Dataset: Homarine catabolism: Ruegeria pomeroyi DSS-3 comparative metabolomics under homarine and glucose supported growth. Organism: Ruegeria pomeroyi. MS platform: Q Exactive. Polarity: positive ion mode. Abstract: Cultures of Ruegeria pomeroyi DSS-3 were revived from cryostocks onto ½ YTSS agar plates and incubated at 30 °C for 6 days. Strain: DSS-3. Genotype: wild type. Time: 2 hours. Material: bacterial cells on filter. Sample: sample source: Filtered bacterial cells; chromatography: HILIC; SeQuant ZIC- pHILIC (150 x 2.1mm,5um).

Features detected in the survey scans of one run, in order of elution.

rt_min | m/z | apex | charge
7.16 | 168.0656 | 4.1e4 | -
7.16 | 147.0805 | 3.9e4 | -
7.16 | 332.1622 | 2.2e4 | -
7.16 | 117.1026 | 1.8e4 | -
7.16 | 150.0915 | 1.7e4 | -
7.17 | 84.0450 | 9.0e4 | -
7.17 | 128.9536 | 8.0e4 | -
7.17 | 166.0831 | 2.9e4 | -
7.17 | 416.8470 | 2.0e4 | -
7.17 | 136.0870 | 1.7e4 | -
7.17 | 195.1097 | 1.7e4 | -
7.17 | 212.0328 | 1.6e4 | -
7.17 | 85.3371 | 1.6e4 | -
7.17 | 153.0908 | 1.6e4 | -
7.19 | 116.0709 | 7.6e4 | -
7.19 | 155.1179 | 2.3e4 | -
7.19 | 174.1126 | 2.1e4 | -
7.19 | 173.1286 | 2.1e4 | -
7.19 | 171.0765 | 1.8e4 | -
7.19 | 350.3264 | 1.6e4 | -
7.20 | 145.0496 | 4.8e4 | -
7.20 | 80.9485 | 2.7e4 | -
7.20 | 139.0943 | 1.8e4 | -
7.22 | 163.0795 | 6.2e4 | -
7.22 | 120.0658 | 3.5e4 | -
7.22 | 120.0780 | 3.0e4 | -
7.22 | 319.0547 | 2.3e4 | -
7.22 | 299.2218 | 2.1e4 | -
7.22 | 104.1074 | 1.8e4 | -
7.24 | 152.1009 | 8.8e4 | -
7.24 | 182.1177 | 2.0e4 | -
7.25 | 316.1883 | 9.7e4 | -
7.25 | 119.0717 | 4.7e4 | -
7.25 | 143.1180 | 3.6e4 | -
7.25 | 139.0917 | 2.7e4 | -
7.25 | 423.1828 | 2.1e4 | -
7.25 | 176.0659 | 1.9e4 | -
7.25 | 251.2231 | 1.7e4 | -
7.25 | 154.0589 | 1.6e4 | -
7.25 | 270.1482 | 1.6e4 | -
7.27 | 126.1590 | 8.0e4 | -
7.27 | 329.2798 | 5.0e4 | -
7.27 | 128.0704 | 3.7e4 | -
7.27 | 84.0581 | 3.3e4 | -
7.27 | 216.0667 | 3.2e4 | -
7.27 | 142.1170 | 2.1e4 | -
7.27 | 65.1098 | 1.9e4 | -
7.28 | 86.1298 | 1.4e5 | -
7.28 | 144.1020 | 6.9e4 | -
7.28 | 250.1780 | 4.3e4 | -
7.28 | 367.0939 | 3.1e4 | -
7.28 | 144.0656 | 2.5e4 | -
7.28 | 154.0805 | 2.3e4 | -
7.28 | 160.0969 | 2.2e4 | -
7.28 | 244.1181 | 2.0e4 | -
7.30 | 62.9825 | 5.5e4 | -
7.30 | 84.9290 | 2.8e4 | -
7.30 | 187.1442 | 2.7e4 | -
7.30 | 168.2510 | 1.9e4 | -
7.30 | 184.2060 | 1.9e4 | -
7.30 | 78.9564 | 1.8e4 | -
7.31 | 152.0706 | 1.2e5 | -
7.31 | 202.2113 | 3.8e4 | -
7.31 | 164.1364 | 2.0e4 | -
7.31 | 164.0070 | 1.9e4 | -
7.31 | 108.0565 | 1.8e4 | -
7.33 | 392.2873 | 3.6e4 | -
7.33 | 454.3829 | 3.2e4 | -
7.33 | 180.1020 | 2.3e4 | -
7.34 | 87.1370 | 8.7e4 | -
7.34 | 265.1363 | 4.6e4 | -
7.34 | 213.0935 | 2.3e4 | -
7.36 | 236.0728 | 5.8e4 | -
7.36 | 143.1854 | 4.4e4 | -
7.39 | 232.1194 | 1.4e5 | -
7.39 | 87.0924 | 1.4e5 | -
7.39 | 84.0563 | 1.3e5 | -
7.39 | 102.0667 | 1.3e5 | -
7.39 | 195.1233 | 1.3e5 | -
7.39 | 89.0714 | 1.3e5 | -
7.39 | 202.1803 | 1.2e5 | -
7.39 | 111.0669 | 1.0e5 | -
7.39 | 145.0972 | 1.0e5 | -
7.39 | 107.0607 | 9.6e4 | -
7.39 | 129.0660 | 9.5e4 | -
7.39 | 120.0560 | 8.4e4 | -
7.39 | 93.0453 | 6.8e4 | -
7.39 | 143.0816 | 6.5e4 | -
7.39 | 116.0453 | 5.5e4 | -
7.39 | 217.1075 | 5.4e4 | -
7.39 | 139.0502 | 4.3e4 | -
7.39 | 115.0503 | 4.3e4 | -
7.39 | 69.0455 | 3.7e4 | -
7.39 | 185.1282 | 3.6e4 | -
7.39 | 130.0612 | 2.9e4 | -
7.40 | 175.1015 | 1.6e5 | -
7.40 | 99.0383 | 6.3e4 | -
7.40 | 278.9032 | 5.2e4 | -
7.40 | 155.0043 | 4.6e4 | -
7.40 | 161.0123 | 2.9e4 | -
7.42 | 180.0569 | 6.8e4 | -
7.42 | 474.8938 | 3.2e4 | -
7.42 | 134.0327 | 3.2e4 | -
7.43 | 228.0916 | 1.4e5 | -
7.43 | 99.0253 | 7.4e4 | -
7.43 | 109.1016 | 2.2e4 | -
7.45 | 106.0867 | 1.5e5 | -
7.45 | 232.0923 | 8.9e4 | -
7.45 | 445.1648 | 4.1e4 | -
7.45 | 222.1486 | 2.9e4 | -
7.45 | 123.9102 | 2.6e4 | -
7.45 | 199.1803 | 2.4e4 | -
7.45 | 142.0862 | 2.3e4 | -
7.45 | 220.1116 | 2.1e4 | -
7.47 | 158.0750 | 5.2e4 | -
7.47 | 228.2323 | 3.5e4 | -
7.48 | 396.9159 | 3.8e4 | -
7.50 | 210.2217 | 4.1e4 | -
7.50 | 145.9855 | 3.3e4 | -
7.50 | 276.1080 | 2.5e4 | -
7.50 | 156.1385 | 2.3e4 | -
7.51 | 478.8652 | 2.7e4 | -
7.51 | 98.9846 | 2.4e4 | -
7.51 | 115.1233 | 2.1e4 | -
7.53 | 356.8803 | 3.9e4 | -
7.53 | 277.0952 | 3.5e4 | -
7.53 | 116.1073 | 2.9e4 | -
7.53 | 537.1655 | 2.0e4 | -
7.55 | 128.9536 | 1.0e5 | -
7.55 | 226.7901 | 3.4e4 | -
7.55 | 154.0863 | 2.6e4 | -
7.55 | 80.9485 | 2.3e4 | -
7.56 | 336.3261 | 3.3e4 | -
7.56 | 107.9672 | 3.1e4 | -
7.56 | 60.0816 | 2.7e4 | -
7.58 | 150.9645 | 3.0e4 | -
7.58 | 400.2446 | 2.4e4 | -
7.58 | 119.0844 | 2.1e4 | -
7.59 | 151.0975 | 1.3e5 | -
7.59 | 126.0664 | 1.2e5 | -
7.59 | 163.0977 | 1.1e5 | -
7.59 | 125.0710 | 9.6e4 | -
7.59 | 109.0764 | 8.0e4 | -
7.59 | 84.0580 | 3.7e4 | -
7.59 | 117.0662 | 2.6e4 | -
7.61 | 119.9916 | 1.1e5 | -
7.61 | 97.0845 | 7.8e4 | -
7.61 | 105.0451 | 6.4e4 | -
7.61 | 105.0428 | 4.7e4 | -
7.61 | 177.0628 | 3.8e4 | -
7.61 | 88.1127 | 3.6e4 | -
7.61 | 166.0499 | 3.2e4 | -
7.61 | 319.0549 | 2.9e4 | -
7.63 | 100.9372 | 5.5e4 | -
7.63 | 181.6461 | 4.9e4 | -
7.63 | 180.3801 | 4.9e4 | -
7.63 | 162.0088 | 4.4e4 | -
7.63 | 120.0657 | 2.2e4 | -
7.64 | 75.0560 | 9.8e4 | -
7.64 | 165.9881 | 9.7e4 | -
7.64 | 75.1005 | 5.5e4 | -
7.64 | 276.1078 | 5.0e4 | -
7.64 | 115.9480 | 4.6e4 | -
7.64 | 104.9684 | 3.9e4 | -
7.64 | 474.8941 | 3.3e4 | -
7.64 | 158.1540 | 3.2e4 | -
7.64 | 173.1287 | 3.0e4 | -
7.64 | 145.9945 | 2.2e4 | -
7.64 | 101.1159 | 2.1e4 | -
7.66 | 107.0721 | 1.1e5 | -
7.66 | 235.0806 | 6.9e4 | -
7.66 | 90.0555 | 4.3e4 | -
7.66 | 234.1853 | 3.1e4 | -
7.66 | 185.1283 | 2.9e4 | -
7.66 | 138.0549 | 2.1e4 | -
7.66 | 151.0867 | 1.9e4 | -
7.67 | 224.1280 | 4.4e4 | -
7.67 | 439.1494 | 3.8e4 | -
7.67 | 67.0424 | 3.7e4 | -
7.67 | 142.1227 | 2.9e4 | -
7.67 | 66.0344 | 2.6e4 | -
7.67 | 155.0814 | 2.0e4 | -
7.69 | 150.0584 | 1.6e5 | -
7.69 | 461.1312 | 4.2e4 | -
7.69 | 144.9275 | 3.5e4 | -
7.70 | 113.1077 | 1.6e5 | -
7.70 | 152.0474 | 5.7e4 | -
7.70 | 133.1053 | 5.7e4 | -
7.70 | 222.1125 | 5.5e4 | -
7.70 | 146.0813 | 2.4e4 | -
7.70 | 109.1017 | 2.3e4 | -
7.72 | 107.0721 | 1.4e5 | -
7.72 | 193.0948 | 5.8e4 | -
7.72 | 396.3948 | 4.0e4 | -
7.72 | 231.0546 | 3.6e4 | -
7.72 | 64.0303 | 2.9e4 | -
7.72 | 179.1259 | 2.3e4 | -
7.73 | 356.8805 | 3.5e4 | -
7.73 | 332.1621 | 3.1e4 | -
7.75 | 154.0805 | 1.4e5 | -
